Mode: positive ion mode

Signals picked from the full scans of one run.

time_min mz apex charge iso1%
4.92 412.003 8.2e1 - -
4.92 251.182 6.1e1 - -
4.93 469.174 9.5e1 - -
4.93 825.303 3.8e1 - -
4.93 365.172 3.5e1 - -
4.96 379.039 1.5e2 - -
4.96 339.065 1.1e2 - -
4.96 733.073 4.5e1 - -
4.96 416.132 4.1e1 - -
4.97 365.039 1.4e2 1 22
4.97 393.993 7.6e1 - -
4.97 342.086 5.3e1 - -
4.97 207.418 3.8e1 - -
4.97 704.130 3.6e1 - -
4.98 719.095 8.5e1 - -
4.99 326.056 4.3e1 - -
4.99 529.028 3.7e1 - -
5.04 176.108 3.5e1 - -
5.05 111.983 3.5e1 - -
5.06 154.991 3.5e1 - -
5.07 182.188 8.9e1 1 11
5.13 191.140 7.4e1 - -
5.13 133.098 4.4e1 - -
5.15 154.983 3.8e1 - -
5.15 209.148 3.4e1 1 21
5.18 522.019 5.9e1 - -
5.19 981.123 4.0e1 - -
5.19 863.241 3.8e1 - -
5.19 435.067 3.4e1 - -
5.20 224.092 1.4e2 - -
5.20 519.020 8.5e1 - -
5.20 502.047 7.0e1 - -
5.20 422.090 6.0e1 - -
5.20 738.107 5.4e1 - -
5.20 864.267 5.3e1 - -
5.20 658.136 3.8e1 - -
5.21 238.091 1.1e2 - -
5.21 496.093 6.8e1 - -
5.21 406.128 5.9e1 - -
5.21 871.210 5.3e1 1 67
5.21 440.067 4.6e1 - -
5.21 850.236 4.2e1 - -
5.21 156.084 4.1e1 - -
5.21 366.136 3.6e1 - -
5.22 420.055 1.1e2 1 26
5.22 464.101 7.4e1 - -
5.22 927.209 6.7e1 1 65
5.22 488.062 5.7e1 - -
5.22 107.083 4.4e1 - -
5.22 951.169 4.2e1 - -
5.23 400.140 9.9e1 - -
5.23 998.138 4.1e1 - -
5.23 188.108 1.1e2 - -
5.27 647.114 4.5e1 - -
5.29 747.317 3.9e1 - -
5.34 823.333 3.9e1 - -
5.36 186.955 7.8e1 - -
5.42 465.091 9.5e1 - -
5.42 592.173 9.2e1 1 47
5.42 102.013 5.2e1 - -
5.43 207.064 6.4e1 - -
5.43 624.220 3.8e1 - -
5.50 128.950 8.1e1 - -
5.50 111.981 3.9e1 - -
5.50 610.203 3.8e1 - -
5.51 141.958 7.3e1 - -
5.56 154.987 4.6e1 - -
5.56 186.956 8.8e1 - -
5.59 111.017 8.1e1 - -
5.65 182.967 3.6e1 - -
5.70 575.169 7.1e1 - -
5.73 592.172 4.4e1 - -
5.74 207.064 5.8e1 - -
5.75 186.955 8.0e1 - -
5.75 747.320 3.7e1 - -
5.76 309.224 5.8e1 - -
5.77 102.013 4.2e1 - -
5.80 130.008 6.9e1 - -
5.80 154.985 4.5e1 - -
5.80 616.310 4.4e1 - -
5.81 149.952 4.1e1 - -
5.82 112.015 3.5e1 - -
5.83 111.984 4.4e1 - -
5.84 154.990 3.7e1 - -
5.87 540.029 3.8e1 - -
5.88 892.303 8.6e1 - -
5.88 979.186 6.8e1 - -
5.88 894.301 3.6e1 - -
5.89 502.077 8.9e1 - -
5.89 531.034 7.9e1 - -
5.89 420.141 7.8e1 - -
5.89 972.261 7.0e1 - -
5.89 957.241 6.5e1 1 41
5.89 1352.384 6.0e1 - -
5.89 1011.139 4.5e1 - -
5.89 929.198 4.2e1 - -
5.89 897.260 4.1e1 - -
5.89 530.040 3.5e1 - -
5.89 1028.176 3.4e1 - -
5.89 901.235 3.4e1 - -
5.89 955.234 1.5e2 - -
5.89 524.125 1.4e2 1 31
5.89 252.105 1.4e2 - -
5.89 766.137 1.1e2 - -
5.89 536.035 8.0e1 - -
5.89 516.062 7.7e1 - -
5.89 170.099 5.8e1 - -
5.89 121.100 5.6e1 - -
5.89 379.977 3.6e1 - -
5.90 899.237 8.4e1 - -
5.90 454.081 6.9e1 1 31
5.90 1026.178 5.7e1 - -
5.90 592.189 4.8e1 - -
5.90 795.325 4.8e1 - -
5.90 582.018 4.5e1 - -
5.90 1010.164 3.6e1 - -
5.90 430.132 3.6e1 - -
5.91 891.263 5.9e1 - -
5.91 380.152 4.5e1 - -
5.91 768.134 4.2e1 - -
5.91 435.070 4.1e1 - -
5.91 335.056 3.4e1 - -
5.92 449.072 4.5e1 1 36
5.93 453.075 1.0e2 - -
5.93 531.040 8.7e1 - -
5.94 186.128 5.4e1 - -
5.94 170.096 5.0e1 - -
5.94 891.276 5.0e1 - -
5.94 540.033 4.3e1 - -
5.95 434.071 1.4e2 - -
5.95 474.153 5.9e1 - -
5.95 449.080 4.5e1 - -
5.95 298.022 3.4e1 - -
5.96 454.075 5.3e1 - -
5.96 1026.164 3.4e1 1 74
6.04 369.108 3.4e1 - -
6.05 128.950 7.2e1 - -
6.05 154.986 4.1e1 - -
6.15 575.164 5.9e1 1 45
6.16 149.953 6.0e1 - -
6.17 110.016 4.6e1 - -
6.22 151.949 3.9e1 - -
6.23 102.013 5.4e1 - -
6.26 111.983 3.9e1 - -
6.27 575.173 7.1e1 - -
6.27 128.950 9.0e1 - -
6.29 543.200 7.8e1 - -
6.34 154.989 4.2e1 - -
6.36 149.952 6.5e1 - -
6.38 111.985 3.4e1 - -
6.43 111.981 3.8e1 - -
6.51 111.983 4.8e1 - -
6.54 111.981 3.5e1 - -
6.56 141.956 6.5e1 - -
6.60 153.949 3.4e1 - -
6.65 130.965 1.1e2 - -
6.65 156.971 3.5e1 - -
6.75 111.980 4.1e1 - -
6.76 141.958 8.2e1 - -
6.82 158.001 1.1e2 - -
6.82 130.007 7.9e1 - -
6.83 151.949 4.5e1 - -
6.83 154.985 3.6e1 - -
6.85 102.011 3.5e1 - -
6.90 149.952 7.3e1 - -
6.95 154.989 4.5e1 - -
6.98 169.978 3.5e1 - -
7.02 154.985 4.5e1 - -
7.04 186.955 9.5e1 - -
7.05 154.990 4.5e1 - -
7.13 111.982 4.3e1 - -
7.15 141.959 7.3e1 - -
7.16 169.975 3.6e1 - -
7.20 102.012 4.2e1 - -
7.34 111.979 4.8e1 - -
7.36 149.953 7.0e1 - -
7.36 102.013 4.9e1 - -
7.38 186.956 9.4e1 - -
7.42 154.988 4.7e1 - -
7.52 139.986 3.5e1 - -
7.55 169.976 3.8e1 - -
7.56 186.953 8.6e1 - -
7.56 154.988 5.0e1 - -
7.64 151.950 4.4e1 - -
7.67 186.955 1.0e2 - -
7.69 102.505 3.5e1 - -
7.81 156.972 3.5e1 - -
7.91 102.013 5.2e1 - -
7.93 154.986 5.0e1 - -
7.94 169.975 4.2e1 - -
7.95 335.057 4.0e1 - -
7.96 128.950 9.2e1 - -
7.97 482.214 9.0e1 1 19
7.97 518.109 3.9e1 - -
8.02 153.949 3.9e1 - -
8.03 182.968 4.2e1 - -
8.05 149.952 6.9e1 - -
8.06 154.987 5.1e1 - -
8.11 171.991 3.6e1 - -
8.12 157.999 9.4e1 - -
8.13 154.990 3.9e1 - -
8.19 154.990 4.3e1 - -
8.20 228.193 5.3e1 - -
8.21 141.956 6.4e1 - -
8.26 111.983 4.4e1 - -
8.38 228.193 4.1e1 - -
8.38 121.958 3.4e1 - -
8.40 154.989 4.6e1 - -
8.41 154.986 4.8e1 - -
8.60 153.950 4.3e1 - -
8.62 154.986 4.7e1 - -
8.65 102.013 4.6e1 - -
8.69 141.960 7.0e1 - -
8.69 182.971 4.3e1 - -
8.73 151.950 4.9e1 - -
8.73 153.951 3.7e1 - -
8.81 141.956 6.1e1 - -
8.81 121.959 3.8e1 - -
8.86 154.988 5.0e1 - -
8.87 153.949 3.7e1 - -
8.90 267.120 1.3e2 - -
8.90 432.235 1.0e2 - -
8.90 281.099 6.2e1 - -
8.91 790.372 1.4e2 1 54
8.91 102.014 4.5e1 - -
8.92 466.216 1.4e2 1 25
8.92 474.242 1.3e2 1 40
8.92 486.090 7.0e1 - -
8.93 369.165 6.0e1 - -
8.93 425.134 5.4e1 - -
8.93 488.263 5.4e1 - -
8.95 489.083 3.5e1 - -
8.95 433.234 3.4e1 - -
8.99 419.218 7.0e1 - -
8.99 489.089 4.9e1 - -
9.00 425.130 4.5e1 - -
9.00 121.958 3.7e1 - -
9.02 151.951 5.0e1 - -
9.02 487.091 4.4e1 - -
9.04 139.986 3.4e1 - -
9.06 487.085 4.7e1 - -
9.06 488.253 4.1e1 - -
9.06 475.242 3.8e1 - -
9.07 153.949 4.4e1 - -
9.08 432.230 9.1e1 - -
9.08 475.249 3.4e1 - -
9.10 389.184 5.6e1 - -
9.14 409.159 6.9e1 - -
9.21 190.978 3.5e1 - -
9.22 154.984 5.5e1 - -
9.23 267.120 6.7e1 - -
9.23 404.199 8.8e1 1 33
9.28 242.282 3.9e1 - -
9.29 466.214 5.1e1 - -
9.29 169.975 3.4e1 - -
9.36 389.180 4.7e1 - -
9.37 432.236 7.2e1 - -
9.37 171.989 3.4e1 - -
9.38 419.223 5.2e1 - -
9.38 409.156 4.7e1 - -
9.39 404.204 7.6e1 - -
9.41 154.987 4.3e1 - -
9.42 139.986 3.4e1 - -
9.55 141.958 6.2e1 - -
9.55 102.011 3.4e1 - -
9.56 153.951 4.6e1 - -
9.57 171.986 3.5e1 - -
9.61 141.962 5.5e1 - -
9.61 184.978 3.4e1 - -
9.65 186.955 9.0e1 - -
9.66 153.947 4.3e1 - -
9.70 153.951 4.8e1 - -
9.72 100.508 3.6e1 - -
9.75 169.976 3.5e1 - -
9.77 141.958 6.2e1 - -
9.79 102.013 4.5e1 - -
9.81 169.973 3.5e1 - -
9.84 153.948 4.7e1 - -
9.85 121.958 5.3e1 - -
9.95 297.237 4.8e1 - -
9.97 182.954 3.7e1 - -
9.99 346.290 1.4e2 - -
10.00 191.177 8.8e1 1 19
10.01 135.115 1.0e2 - -
10.01 209.189 4.7e1 - -
10.01 190.980 3.5e1 - -
10.04 209.182 3.8e1 - -
10.08 376.301 6.8e1 - -
10.09 111.982 3.5e1 - -
10.10 381.255 8.7e1 - -
10.11 154.985 4.4e1 - -
10.11 332.274 3.4e1 - -
10.14 171.988 3.7e1 - -
10.15 390.316 8.9e1 - -
10.16 190.977 3.6e1 - -
10.16 151.097 3.3e1 - -
10.16 153.949 5.4e1 - -
10.18 420.329 4.8e1 - -
10.21 390.315 8.3e1 - -
10.22 139.986 3.9e1 - -
10.24 346.290 9.1e1 - -
10.25 354.276 4.7e1 - -
10.25 341.266 4.4e1 - -
10.25 253.213 3.4e1 - -
10.28 337.231 6.3e1 - -
10.30 139.924 3.9e1 - -
10.32 171.987 3.4e1 - -
10.35 141.961 5.6e1 - -
10.38 141.957 5.7e1 - -
10.38 347.290 3.5e1 - -
10.38 390.312 6.3e1 - -
10.41 115.964 3.6e1 - -
10.42 182.950 4.5e1 - -
10.43 390.318 6.8e1 - -
10.44 376.297 4.1e1 - -
10.44 297.241 3.5e1 - -
10.48 191.179 5.8e1 - -
10.48 171.989 3.7e1 - -
10.48 184.982 3.5e1 - -
10.49 139.987 4.3e1 - -
10.52 354.281 5.6e1 - -
10.53 141.959 6.6e1 - -
10.57 354.284 5.2e1 - -
10.58 141.919 3.8e1 - -
10.60 381.258 5.6e1 - -
10.60 376.301 3.9e1 - -
10.61 151.950 7.6e1 - -
10.61 390.314 5.6e1 1 42
10.66 154.988 3.8e1 - -
10.66 171.989 3.6e1 - -
10.67 139.923 4.7e1 - -
10.69 141.958 6.7e1 - -
10.72 182.951 4.3e1 - -
10.72 390.313 3.6e1 - -
10.76 139.924 4.2e1 - -
10.82 184.980 3.8e1 - -
10.83 182.957 4.0e1 - -
10.87 190.980 3.6e1 - -
10.88 130.007 6.4e1 - -
10.89 171.985 4.1e1 - -
10.94 110.017 5.5e1 - -
10.99 182.962 5.3e1 - -
11.00 154.984 4.1e1 - -
11.01 121.958 5.2e1 - -
11.02 130.965 6.9e1 - -
11.06 190.975 3.5e1 - -
11.09 141.961 5.1e1 - -
11.09 121.955 4.4e1 - -
11.09 200.199 4.3e1 1 13
11.09 184.983 3.5e1 - -
11.13 153.950 6.0e1 - -
11.16 186.958 6.8e1 - -
11.16 154.982 3.6e1 - -
11.16 184.981 3.4e1 - -
11.17 141.921 3.7e1 - -
11.21 186.956 6.3e1 - -
11.25 158.001 9.2e1 - -
11.31 182.949 4.4e1 - -
11.34 200.196 3.8e1 - -
11.34 154.986 3.7e1 - -
11.36 141.961 5.8e1 - -
11.42 180.949 3.4e1 - -
11.42 200.199 3.4e1 - -
11.44 190.979 4.0e1 - -
11.45 128.951 4.7e1 - -
11.45 141.922 4.4e1 - -
11.47 141.958 5.3e1 - -
11.48 186.959 5.7e1 - -
11.50 139.987 5.3e1 - -
11.50 154.986 3.8e1 - -
11.52 182.954 4.9e1 - -
11.59 153.949 7.2e1 - -
11.59 180.953 3.6e1 - -
11.59 143.919 3.5e1 - -
11.60 141.920 4.2e1 - -
11.67 130.964 5.6e1 - -
11.67 572.428 5.4e1 - -
11.70 184.983 5.1e1 - -
11.70 190.981 3.7e1 - -
11.75 171.984 3.4e1 - -
11.75 410.342 3.4e1 - -
11.76 379.297 3.4e1 - -
11.77 616.449 3.5e1 - -
11.79 484.375 9.5e1 - -
11.79 141.958 4.1e1 - -
11.83 379.302 4.1e1 - -
11.84 498.393 5.2e1 - -
11.85 184.982 4.6e1 - -
11.85 485.383 3.7e1 - -
11.86 186.957 6.3e1 - -
11.86 366.314 4.6e1 1 20
11.86 190.976 4.1e1 - -
11.87 335.278 5.5e1 - -
11.87 111.519 4.1e1 - -
11.90 139.986 5.9e1 - -
11.91 410.338 4.6e1 - -
11.91 357.254 3.6e1 - -
11.93 141.921 5.2e1 - -
11.93 498.400 4.7e1 1 35
11.93 143.961 4.7e1 - -
